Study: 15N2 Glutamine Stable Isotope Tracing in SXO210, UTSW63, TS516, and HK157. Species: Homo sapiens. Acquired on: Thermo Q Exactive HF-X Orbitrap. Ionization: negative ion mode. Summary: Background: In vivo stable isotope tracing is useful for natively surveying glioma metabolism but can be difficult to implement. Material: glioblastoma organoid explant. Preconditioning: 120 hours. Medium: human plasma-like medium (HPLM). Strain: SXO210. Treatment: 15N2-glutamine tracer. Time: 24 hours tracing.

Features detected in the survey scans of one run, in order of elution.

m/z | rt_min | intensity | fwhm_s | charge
132.056 | 5.23 | 7.5e4 | 16 | -
93.009 | 5.23 | 4.1e4 | 107 | -
280.957 | 5.24 | 5.3e4 | 74 | -
97.029 | 5.24 | 5.0e4 | 26 | -
82.030 | 5.24 | 4.4e4 | 29 | -
151.040 | 5.26 | 4.1e4 | 48 | -
400.197 | 5.28 | 1.8e5 | 13 | 1
340.924 | 5.28 | 1.1e5 | 56 | -
325.144 | 5.28 | 6.8e4 | 14 | -
236.861 | 5.28 | 4.2e4 | 82 | -
158.912 | 5.28 | 4.0e4 | 26 | -
130.992 | 5.30 | 4.5e4 | 55 | -
106.041 | 5.32 | 5.8e5 | 5 | -
196.065 | 5.32 | 1.4e5 | 6 | -
451.306 | 5.32 | 4.0e4 | 17 | -
243.160 | 5.34 | 1.6e5 | 15 | -
185.012 | 5.34 | 5.6e4 | 17 | -
362.906 | 5.34 | 4.9e4 | 72 | -
232.925 | 5.38 | 1.8e5 | 6 | -
272.097 | 5.38 | 7.0e4 | 106 | -
356.898 | 5.38 | 5.6e4 | 56 | -
141.020 | 5.38 | 4.0e4 | 10 | -
114.936 | 5.40 | 5.7e5 | 37 | -
139.007 | 5.40 | 2.0e5 | 12 | -
196.065 | 5.40 | 1.5e5 | 15 | -
165.021 | 5.40 | 1.3e5 | 8 | -
141.019 | 5.40 | 7.3e4 | 8 | -
165.059 | 5.40 | 5.9e4 | 21 | -
164.981 | 5.40 | 5.9e4 | 29 | -
105.019 | 5.40 | 4.6e4 | 36 | -
198.962 | 5.40 | 4.3e4 | 74 | -
248.057 | 5.42 | 1.5e5 | 76 | -
573.291 | 5.42 | 1.3e5 | 13 | 1
172.098 | 5.42 | 1.1e5 | 13 | -
180.952 | 5.42 | 8.8e4 | 105 | -
389.182 | 5.42 | 5.9e4 | 14 | -
174.829 | 5.44 | 1.1e5 | 33 | -
119.011 | 5.44 | 8.6e4 | 28 | -
114.980 | 5.44 | 7.5e4 | 65 | -
168.033 | 5.48 | 4.7e4 | 9 | -
